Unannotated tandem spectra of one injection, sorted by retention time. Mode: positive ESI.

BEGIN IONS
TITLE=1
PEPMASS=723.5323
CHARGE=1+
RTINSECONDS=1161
57.0707 67
59.0612 34
60.0565 999
60.0817 99
61.0534 22
61.0598 31
63.0302 17
74.0305 16
79.0815 19
89.0602 36
95.0856 24
227.2008 36
227.8315 37
255.2321 24
301.0519 16
327.0771 92
383.1386 74
439.2023 109
440.2090 23
495.2644 190
496.2711 31
551.3274 21
END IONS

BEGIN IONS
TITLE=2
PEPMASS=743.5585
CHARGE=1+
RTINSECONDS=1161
60.0816 69
71.0738 19
86.0970 275
87.1003 36
98.9844 13
104.1074 19
124.9999 172
184.0732 999
185.0768 120
END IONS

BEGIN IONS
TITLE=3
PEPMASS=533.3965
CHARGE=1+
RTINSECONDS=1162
87.0037 852
171.9988 811
359.2281 999
END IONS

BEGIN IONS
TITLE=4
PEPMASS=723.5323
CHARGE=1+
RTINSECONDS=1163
57.0706 51
60.0565 999
60.0816 70
85.9842 22
89.0598 21
222.9567 19
227.2008 29
227.8298 49
255.2323 34
327.0790 84
383.1389 84
439.2050 115
440.2032 23
495.2630 133
496.2657 38
551.3296 31
END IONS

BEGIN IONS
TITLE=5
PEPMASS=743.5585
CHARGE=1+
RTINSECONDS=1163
60.0816 61
71.0736 20
86.0970 278
87.1003 35
98.9847 12
104.1073 18
124.9999 160
184.0732 999
185.0767 123
END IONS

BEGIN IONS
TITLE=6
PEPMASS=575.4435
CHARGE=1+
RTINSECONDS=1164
67.0550 847
69.0704 738
95.0861 999
515.5684 774
557.1824 751
END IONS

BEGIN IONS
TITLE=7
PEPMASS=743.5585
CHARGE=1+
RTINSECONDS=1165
60.0816 60
71.0736 18
86.0970 302
87.1003 35
98.9846 18
104.1074 17
124.9999 167
126.0032 10
184.0732 999
185.0768 143
END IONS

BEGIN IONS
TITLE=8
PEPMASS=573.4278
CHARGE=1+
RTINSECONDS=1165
57.0706 565
71.0862 999
81.0705 481
85.1018 367
95.0858 729
155.1434 577
161.0180 367
303.2594 435
422.3189 378
END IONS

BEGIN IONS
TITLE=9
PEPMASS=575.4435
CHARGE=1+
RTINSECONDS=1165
50.0693 451
57.0707 504
58.0305 519
67.0551 510
81.0705 730
95.0859 999
209.0055 551
309.9359 555
END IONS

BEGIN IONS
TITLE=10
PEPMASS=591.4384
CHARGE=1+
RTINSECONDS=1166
114.1140 831
233.9515 864
242.0706 887
448.0910 999
513.3696 912
544.7852 859
END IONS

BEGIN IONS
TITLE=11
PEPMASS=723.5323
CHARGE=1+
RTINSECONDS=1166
51.0713 48
57.0708 133
60.0565 999
60.0816 105
81.0705 46
85.1020 43
89.0601 122
218.9548 40
227.2001 187
227.8359 88
255.2328 77
283.2638 50
311.2962 82
327.0782 99
383.1400 100
439.2034 103
495.2645 151
551.3228 57
593.1753 44
END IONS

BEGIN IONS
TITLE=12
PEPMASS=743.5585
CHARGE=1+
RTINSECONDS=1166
60.0816 57
71.0737 23
86.0970 286
87.1002 30
98.9847 13
104.1072 17
124.9999 179
184.0732 999
185.0768 124
END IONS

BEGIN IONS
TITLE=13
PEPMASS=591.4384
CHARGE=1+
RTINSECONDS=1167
67.0551 759
83.0863 766
123.1173 928
450.3131 999
472.6866 703
END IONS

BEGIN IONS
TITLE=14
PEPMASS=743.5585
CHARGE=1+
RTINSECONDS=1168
60.0816 65
71.0738 22
86.0970 285
87.1004 34
98.9845 13
104.1070 23
124.9999 180
184.0732 999
185.0769 133
END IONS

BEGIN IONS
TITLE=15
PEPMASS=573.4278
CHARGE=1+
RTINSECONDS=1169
57.0707 999
63.9650 359
81.0656 482
81.0706 408
107.0780 431
113.8401 395
217.8767 465
442.7946 424
546.7409 443
END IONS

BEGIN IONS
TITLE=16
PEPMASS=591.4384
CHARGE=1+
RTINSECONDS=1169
57.0708 718
67.0550 517
81.0703 828
89.0602 551
95.0858 999
123.1168 551
204.8727 450
355.3023 550
END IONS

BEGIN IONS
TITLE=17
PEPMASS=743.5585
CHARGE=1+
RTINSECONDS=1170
60.0817 65
71.0739 21
86.0970 269
87.1004 41
98.9844 13
104.1074 14
124.9999 140
184.0733 999
185.0769 121
227.8254 11
END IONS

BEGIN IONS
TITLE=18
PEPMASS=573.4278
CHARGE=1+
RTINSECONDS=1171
57.0707 840
71.0862 659
73.0293 536
76.0038 449
81.0704 999
86.9633 419
95.0858 846
109.1011 482
152.1801 414
END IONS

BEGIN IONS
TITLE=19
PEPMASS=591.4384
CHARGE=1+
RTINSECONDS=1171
57.0708 763
69.0706 656
71.0864 575
81.0704 843
83.0862 717
95.0861 999
109.1015 465
125.0965 454
230.9066 417
236.2770 450
304.2925 362
319.1719 353
END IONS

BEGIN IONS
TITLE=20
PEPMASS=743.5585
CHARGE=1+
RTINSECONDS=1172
60.0816 71
71.0736 28
86.0970 297
87.1005 38
98.9851 14
104.1075 20
109.1011 12
124.9999 179
184.0731 999
185.0768 125
227.8356 15
445.2144 11
717.1896 11
END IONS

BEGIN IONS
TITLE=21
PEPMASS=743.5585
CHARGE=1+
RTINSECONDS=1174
56.9680 13
60.0816 55
71.0738 20
86.0970 258
87.0450 17
87.1001 31
95.0861 20
104.1073 15
125.0000 145
184.0732 999
185.0768 126
227.8506 23
504.7879 15
518.8473 16
637.7457 14
END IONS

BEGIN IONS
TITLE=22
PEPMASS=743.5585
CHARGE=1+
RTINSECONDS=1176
60.0817 37
67.0551 22
86.0971 244
87.1001 38
125.0000 114
184.0732 999
185.0772 120
227.8510 30
230.8413 18
298.9476 20
327.9351 19
357.2019 24
415.8726 21
430.2955 18
525.1943 20
END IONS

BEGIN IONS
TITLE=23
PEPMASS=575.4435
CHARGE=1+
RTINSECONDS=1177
79.0551 640
81.0707 805
95.0860 999
97.1014 447
109.1019 489
118.8661 443
170.9638 492
190.1552 416
208.1400 444
267.0556 509
303.9098 491
332.0362 529
422.8779 532
513.5968 562
513.6765 464
END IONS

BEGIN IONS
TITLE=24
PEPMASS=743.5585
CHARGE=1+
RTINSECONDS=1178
60.0472 31
60.0817 54
67.0550 34
69.0705 33
70.9161 32
86.0970 272
87.1002 48
124.9998 186
152.1661 27
184.0733 999
185.0765 121
194.8610 27
702.7754 35
END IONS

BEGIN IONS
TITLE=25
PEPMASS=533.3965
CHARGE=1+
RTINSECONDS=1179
55.0187 999
56.0221 106
57.0707 118
71.0861 46
73.0290 93
77.9055 19
89.0061 491
90.0094 40
105.0007 33
115.0215 288
116.0245 70
133.0310 31
143.0160 659
144.0194 147
161.0960 23
179.1068 31
263.1639 303
281.1739 58
320.1493 20
502.2975 23
END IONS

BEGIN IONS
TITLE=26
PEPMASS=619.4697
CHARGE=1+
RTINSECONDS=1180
92.0669 697
109.8862 828
204.0501 866
233.0629 798
257.2271 934
336.1676 766
437.2208 999
527.2005 860
END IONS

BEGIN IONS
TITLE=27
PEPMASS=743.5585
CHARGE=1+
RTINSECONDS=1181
60.0818 73
86.0969 318
87.1004 59
95.0865 43
124.9999 236
184.0732 999
185.0765 106
354.8882 40
410.7897 39
642.2097 50
END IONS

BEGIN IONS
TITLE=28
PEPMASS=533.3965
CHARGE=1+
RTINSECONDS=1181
55.0187 999
56.0221 118
57.0707 197
71.0865 52
73.0290 115
89.0061 485
90.0093 52
96.0910 33
115.0214 259
116.0252 40
143.0161 691
144.0192 148
248.1405 88
263.1640 711
281.1738 135
338.6762 37
357.1683 33
END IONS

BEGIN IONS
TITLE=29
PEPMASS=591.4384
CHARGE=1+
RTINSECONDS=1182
55.0550 341
57.0708 598
67.0553 572
69.0706 413
81.0706 323
95.0861 999
97.1015 450
109.1017 384
133.9295 304
335.9222 392
529.3365 340
END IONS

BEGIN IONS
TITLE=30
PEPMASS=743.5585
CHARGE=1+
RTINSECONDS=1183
86.0969 303
87.1001 48
106.8882 47
124.0553 42
124.9998 148
184.0731 999
185.0761 95
227.9154 99
347.0941 40
END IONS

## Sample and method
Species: Homo sapiens
Acquired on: Q Exactive Plus
Extract: MTBE/methanol
Material: blood plasma
Project: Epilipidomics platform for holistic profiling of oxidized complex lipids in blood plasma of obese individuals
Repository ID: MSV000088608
